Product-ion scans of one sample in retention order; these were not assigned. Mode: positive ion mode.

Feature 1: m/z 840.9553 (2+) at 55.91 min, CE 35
530.154 : 100; 757.851 : 47; 627.720 : 44; 1620.378 : 32; 593.388 : 31; 1074.565 : 29;
1338.544 : 24; 1519.003 : 21; 1530.988 : 20; 1676.103 : 16; 1449.694 : 15; 584.068 : 15;
618.364 : 10; 659.653 : 8; 1603.370 : 8

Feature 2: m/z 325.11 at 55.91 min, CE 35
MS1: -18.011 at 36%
268.191 : 100; 269.204 : 46; 307.274 : 15; 289.131 : 10; 212.046 : 4; 265.215 : 4;
270.904 : 2; 213.172 : 1; 230.216 : 1

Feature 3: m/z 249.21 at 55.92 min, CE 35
172.913 : 100; 231.132 : 52; 116.936 : 10; 193.053 : 9; 203.106 : 9; 174.926 : 8;
205.203 : 6; 232.205 : 5; 178.861 : 5; 207.067 : 5; 201.169 : 4; 135.171 : 3;
237.785 : 2; 131.063 : 1; 170.862 : 1

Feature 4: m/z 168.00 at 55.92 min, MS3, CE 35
150.116 : 100; 126.069 : 71; 109.929 : 37; 126.918 : 21; 121.937 : 11; 81.240 : 5;
138.121 : 5; 124.009 : 4; 107.923 : 3; 98.040 : 3; 68.866 : 2; 94.172 : 1

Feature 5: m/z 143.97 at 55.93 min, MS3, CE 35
125.899 : 100; 115.947 : 4; 87.621 : 3; 107.720 : 1

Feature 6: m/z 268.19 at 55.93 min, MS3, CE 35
212.108 : 100; 252.206 : 5; 148.918 : 3; 146.993 : 2; 196.267 : 1

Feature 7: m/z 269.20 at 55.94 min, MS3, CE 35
213.071 : 100; 212.238 : 39; 253.182 : 7; 224.996 : 3; 252.203 : 2; 184.083 : 1

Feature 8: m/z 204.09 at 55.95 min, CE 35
143.971 : 100; 167.980 : 95; 113.971 : 51; 126.046 : 51; 186.033 : 47; 137.993 : 27;
155.969 : 20; 95.983 : 15; 162.050 : 6; 127.065 : 6; 145.057 : 6; 173.922 : 5;
97.032 : 4; 83.931 : 3; 150.141 : 2; 187.129 : 2; 109.963 : 2; 157.843 : 2;
84.894 : 1; 100.053 : 1; 162.902 : 1; 176.157 : 1

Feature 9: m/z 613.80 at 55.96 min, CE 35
605.165 : 100; 582.834 : 52; 540.334 : 38; 469.928 : 37; 532.243 : 36; 593.081 : 35;
595.982 : 35; 595.227 : 30; 455.215 : 28; 589.320 : 24; 406.845 : 23; 578.557 : 23;
454.183 : 22; 464.747 : 19; 570.461 : 18; 509.413 : 16; 442.195 : 16; 399.164 : 14;
572.241 : 13; 473.561 : 11; 437.188 : 11; 599.057 : 8; 377.171 : 8; 577.425 : 6

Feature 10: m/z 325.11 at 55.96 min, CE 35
268.099 : 100; 269.267 : 62; 307.273 : 18; 288.732 : 12; 270.961 : 3; 253.125 : 3;
162.909 : 3; 309.351 : 2; 280.820 : 2; 240.879 : 2; 143.143 : 2; 310.310 : 1;
297.044 : 1; 212.265 : 1

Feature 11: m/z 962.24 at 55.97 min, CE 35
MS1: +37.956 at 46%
895.803 : 100; 431.281 : 29; 287.051 : 15

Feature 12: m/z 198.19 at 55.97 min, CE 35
96.994 : 100; 180.075 : 92; 163.117 : 73; 82.964 : 64; 121.069 : 63; 110.946 : 56;
80.909 : 56; 93.002 : 40; 181.220 : 32; 68.957 : 32; 99.975 : 31; 124.956 : 29;
107.030 : 27; 141.901 : 23; 156.115 : 23; 152.126 : 19; 69.947 : 18; 154.190 : 17;
156.932 : 15; 113.954 : 12; 85.080 : 11; 170.092 : 10; 124.025 : 9; 85.974 : 9;
97.977 : 8; 162.067 : 7; 171.097 : 7; 152.966 : 7; 108.934 : 6; 94.911 : 6;
138.979 : 5; 70.994 : 4; 122.097 : 4; 104.872 : 4; 66.941 : 3; 57.973 : 3

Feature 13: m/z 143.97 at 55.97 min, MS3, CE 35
126.048 : 100; 128.315 : 4; 105.898 : 3

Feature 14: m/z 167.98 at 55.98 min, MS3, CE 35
125.946 : 100; 109.995 : 79; 150.023 : 54; 108.043 : 45; 138.028 : 13; 121.799 : 9;
126.888 : 2

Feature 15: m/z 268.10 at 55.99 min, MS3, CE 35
212.076 : 100; 252.106 : 5

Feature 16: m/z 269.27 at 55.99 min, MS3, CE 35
213.132 : 100; 212.145 : 25; 253.297 : 7; 157.117 : 2; 183.910 : 1; 120.125 : 1

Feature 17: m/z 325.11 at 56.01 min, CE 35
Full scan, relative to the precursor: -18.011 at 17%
268.179 : 100; 269.224 : 47; 288.787 : 12; 307.136 : 8; 271.171 : 4; 212.065 : 2;
265.143 : 2; 199.018 : 2; 212.974 : 1

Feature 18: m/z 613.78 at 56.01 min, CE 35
580.436 : 100; 525.697 : 48; 585.292 : 43; 500.923 : 36; 595.409 : 35; 524.113 : 29;
370.367 : 26; 438.361 : 24; 532.177 : 23; 569.721 : 21; 278.748 : 19; 523.323 : 18;
348.977 : 16; 472.326 : 16; 576.890 : 14; 416.507 : 12; 391.181 : 11; 509.679 : 10;
567.200 : 9; 341.227 : 6

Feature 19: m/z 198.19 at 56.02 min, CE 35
179.990 : 100; 82.985 : 86; 162.944 : 84; 94.989 : 54; 121.037 : 52; 106.889 : 51;
128.050 : 44; 170.130 : 41; 111.038 : 38; 93.027 : 36; 99.935 : 34; 80.899 : 34;
135.068 : 33; 124.023 : 21; 114.076 : 19; 68.942 : 14; 156.069 : 13; 138.048 : 13;
72.033 : 13; 138.987 : 12; 156.917 : 11; 181.126 : 10; 122.931 : 10; 78.884 : 9;
149.867 : 9; 189.123 : 8; 108.865 : 8; 168.138 : 7; 83.987 : 5; 109.879 : 5;
152.159 : 4; 86.059 : 3; 171.086 : 2; 112.015 : 1

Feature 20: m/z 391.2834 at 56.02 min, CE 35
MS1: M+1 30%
149.001 : 100; 343.067 : 61; 357.244 : 46; 356.424 : 46; 279.925 : 36; 374.077 : 33;
325.136 : 29; 279.088 : 27; 224.864 : 20; 261.713 : 15; 121.081 : 14; 199.058 : 14;
150.009 : 14; 167.118 : 12; 226.949 : 11; 375.165 : 11; 257.302 : 11; 310.218 : 10;
168.098 : 10; 349.281 : 9; 236.905 : 9; 217.094 : 9; 146.941 : 8; 222.911 : 8;
181.017 : 8; 361.097 : 8; 282.853 : 7; 253.018 : 5; 143.137 : 5; 229.058 : 4;
248.875 : 3

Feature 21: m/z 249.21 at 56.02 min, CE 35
172.872 : 100; 231.053 : 34; 174.978 : 11; 116.964 : 10; 221.202 : 6; 193.098 : 6;
188.988 : 5; 191.053 : 5; 200.083 : 5; 184.961 : 5; 207.058 : 5; 132.956 : 4;
213.269 : 4; 160.957 : 2; 247.111 : 2; 186.047 : 2; 158.873 : 2; 229.995 : 2;
144.829 : 2; 166.808 : 1; 204.045 : 1; 227.954 : 1

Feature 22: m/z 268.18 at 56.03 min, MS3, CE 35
212.033 : 100; 252.180 : 11; 184.971 : 3; 167.002 : 2; 218.498 : 1

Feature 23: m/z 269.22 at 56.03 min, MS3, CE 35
213.127 : 100; 212.124 : 25; 253.445 : 5; 252.647 : 3; 150.282 : 1; 66.251 : 1

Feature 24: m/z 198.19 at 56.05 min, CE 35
180.013 : 100; 82.972 : 70; 97.080 : 58; 80.911 : 43; 120.966 : 35; 94.928 : 26;
163.007 : 23; 138.132 : 20; 113.912 : 17; 161.937 : 16; 93.043 : 15; 135.134 : 15;
139.082 : 15; 156.850 : 14; 110.993 : 14; 66.920 : 14; 79.037 : 12; 68.994 : 11;
99.945 : 10; 109.038 : 10; 168.866 : 7; 181.132 : 7; 105.064 : 6; 137.123 : 5;
140.931 : 5; 156.047 : 3; 170.216 : 3; 150.112 : 3; 72.049 : 2

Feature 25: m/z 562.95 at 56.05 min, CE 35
544.337 : 100; 459.811 : 77; 465.725 : 68; 535.678 : 62; 545.025 : 61; 513.435 : 53;
524.417 : 47; 381.045 : 44; 518.988 : 41; 192.039 : 35; 489.148 : 35; 358.437 : 33;
533.240 : 32; 443.253 : 32; 508.982 : 27; 528.277 : 26; 195.113 : 23; 538.776 : 22;
494.901 : 21; 295.101 : 21; 470.871 : 21; 383.018 : 16; 455.535 : 15; 439.082 : 15;
446.460 : 15; 265.133 : 14; 526.993 : 10; 445.067 : 10; 517.476 : 9

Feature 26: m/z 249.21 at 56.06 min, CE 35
173.029 : 100; 231.107 : 35; 202.938 : 11; 213.007 : 9; 100.867 : 7; 200.170 : 5;
116.039 : 5; 232.055 : 5; 155.964 : 4; 175.106 : 4; 179.188 : 4; 189.053 : 4;
230.088 : 4; 184.847 : 3; 186.997 : 2; 131.140 : 2; 137.031 : 2; 159.050 : 1;
154.911 : 1; 221.131 : 1

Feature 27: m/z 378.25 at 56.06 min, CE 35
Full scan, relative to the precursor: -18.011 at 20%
359.993 : 100; 361.068 : 73; 328.909 : 36; 342.778 : 26; 149.073 : 26; 325.105 : 24;
311.358 : 21; 288.998 : 18; 173.038 : 17; 244.075 : 16; 229.161 : 15; 318.156 : 15;
287.010 : 10; 357.263 : 10; 238.793 : 9; 146.965 : 7; 249.302 : 7; 346.915 : 7;
347.992 : 7; 314.145 : 7; 315.044 : 6; 137.098 : 6; 302.262 : 5; 234.056 : 5;
243.130 : 5; 203.225 : 5; 230.907 : 4; 187.128 : 4; 169.068 : 3; 253.857 : 3;
124.874 : 3

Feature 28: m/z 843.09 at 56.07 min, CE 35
366.928 : 100; 317.017 : 82; 720.434 : 41; 504.622 : 29

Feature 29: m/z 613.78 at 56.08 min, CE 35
585.903 : 100; 556.256 : 94; 550.993 : 71; 595.036 : 54; 429.464 : 53; 395.452 : 47;
517.229 : 46; 469.044 : 45; 344.144 : 43; 577.717 : 31; 485.263 : 30; 398.841 : 29;
525.169 : 24; 515.309 : 23; 198.211 : 23; 576.915 : 22; 579.404 : 21; 446.922 : 20;
489.923 : 20; 567.235 : 19; 433.440 : 16; 509.226 : 12; 397.374 : 8

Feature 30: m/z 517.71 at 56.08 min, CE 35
500.204 : 100; 419.084 : 32; 381.132 : 30; 482.416 : 28; 471.887 : 24; 243.225 : 23;
387.403 : 20; 357.234 : 18; 297.116 : 16; 499.326 : 14; 267.170 : 14; 188.106 : 13;
437.428 : 12; 383.812 : 11; 467.929 : 11; 485.489 : 10; 487.092 : 10; 447.051 : 10;
385.668 : 9; 311.263 : 8; 444.132 : 5; 481.354 : 5

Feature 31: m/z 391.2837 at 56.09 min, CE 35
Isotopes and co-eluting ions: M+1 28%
148.929 : 100; 356.854 : 62; 168.136 : 51; 177.173 : 35; 280.173 : 34; 329.088 : 29;
384.320 : 29; 150.084 : 29; 343.348 : 26; 124.842 : 25; 374.420 : 23; 168.952 : 21;
155.097 : 20; 137.044 : 16; 325.115 : 15; 382.905 : 15; 261.719 : 13; 175.161 : 10;
279.124 : 10; 306.255 : 8; 259.304 : 6; 345.993 : 5; 134.905 : 5; 338.231 : 4

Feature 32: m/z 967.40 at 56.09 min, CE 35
918.110 : 100; 420.918 : 17; 738.363 : 11; 437.057 : 7; 734.088 : 6

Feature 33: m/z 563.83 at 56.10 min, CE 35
545.050 : 100; 397.268 : 50; 494.034 : 34; 489.531 : 29; 546.743 : 26; 545.876 : 25;
531.607 : 23; 535.337 : 23; 383.142 : 23; 475.018 : 21; 368.229 : 20; 252.061 : 17;
465.108 : 17; 466.052 : 17; 331.284 : 17; 392.264 : 17; 262.270 : 15; 473.961 : 14;
517.032 : 13; 537.616 : 11; 400.727 : 10; 528.276 : 10; 285.257 : 9; 558.961 : 9;
461.313 : 8; 431.261 : 7; 514.562 : 7; 381.296 : 6; 214.999 : 6; 504.432 : 5;
328.263 : 5

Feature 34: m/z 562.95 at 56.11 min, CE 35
534.661 : 100; 454.132 : 83; 526.568 : 81; 472.218 : 78; 544.325 : 75; 491.098 : 73;
545.168 : 46; 497.932 : 34; 464.082 : 24; 543.411 : 22; 537.103 : 21; 473.306 : 20;
527.659 : 19; 517.183 : 16; 439.424 : 15; 513.543 : 12; 245.093 : 12; 409.217 : 11;
520.756 : 11; 548.466 : 10; 524.499 : 10; 460.368 : 9; 396.898 : 8; 301.883 : 8;
545.779 : 8; 521.881 : 8; 277.201 : 7; 398.791 : 7; 485.830 : 6; 313.205 : 5

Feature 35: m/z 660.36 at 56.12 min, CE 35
319.343 : 100; 642.152 : 14; 301.317 : 12; 324.992 : 7; 614.385 : 7; 650.714 : 6;
619.593 : 5; 413.836 : 4; 504.990 : 4; 322.080 : 4; 480.911 : 3; 624.120 : 3;
569.445 : 2; 273.283 : 2; 566.214 : 2; 642.954 : 1

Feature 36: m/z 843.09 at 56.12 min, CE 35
793.261 : 100; 710.775 : 98; 824.787 : 72; 290.161 : 55; 747.534 : 54; 752.903 : 47;
420.163 : 22; 729.132 : 20; 782.001 : 19

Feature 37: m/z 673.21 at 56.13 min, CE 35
655.419 : 100; 659.685 : 64; 629.236 : 43; 536.903 : 25; 645.949 : 21; 569.122 : 21;
446.145 : 17; 398.413 : 16; 599.532 : 14; 576.952 : 10

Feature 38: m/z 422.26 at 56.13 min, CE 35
405.340 : 100; 351.065 : 73; 386.936 : 63; 176.998 : 62; 390.814 : 53; 359.132 : 50;
292.228 : 43; 355.213 : 36; 275.259 : 32; 373.048 : 28; 225.157 : 22; 255.215 : 21;
404.169 : 21; 386.078 : 20; 339.386 : 16; 304.304 : 13; 362.063 : 11; 311.378 : 11;
218.126 : 11; 260.112 : 10; 232.741 : 8; 168.983 : 8; 299.156 : 8

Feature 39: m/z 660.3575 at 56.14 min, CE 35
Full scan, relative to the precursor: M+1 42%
319.268 : 100; 480.775 : 14; 646.155 : 8; 642.392 : 4; 550.960 : 4; 324.819 : 4;
574.199 : 3; 560.189 : 3; 213.248 : 2; 493.496 : 2; 467.656 : 2; 481.833 : 1;
613.526 : 1; 301.363 : 1; 499.261 : 1; 574.898 : 1

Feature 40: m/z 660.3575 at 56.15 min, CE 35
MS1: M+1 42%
319.219 : 100; 320.359 : 96; 642.948 : 30; 546.160 : 25; 464.387 : 17; 209.203 : 16;
606.282 : 15; 542.820 : 14; 302.204 : 12; 255.284 : 11; 634.709 : 9; 520.840 : 9;
644.264 : 8; 480.988 : 7; 463.740 : 6; 244.772 : 6; 582.608 : 6; 270.843 : 5;
481.943 : 4

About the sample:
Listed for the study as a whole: food metagenome, blank sample
Instrument: LTQ-FT (Thermo Fisher Scientific)
Sample: food: Lactic acid bacteria beverages; organism: food metagenome
Project: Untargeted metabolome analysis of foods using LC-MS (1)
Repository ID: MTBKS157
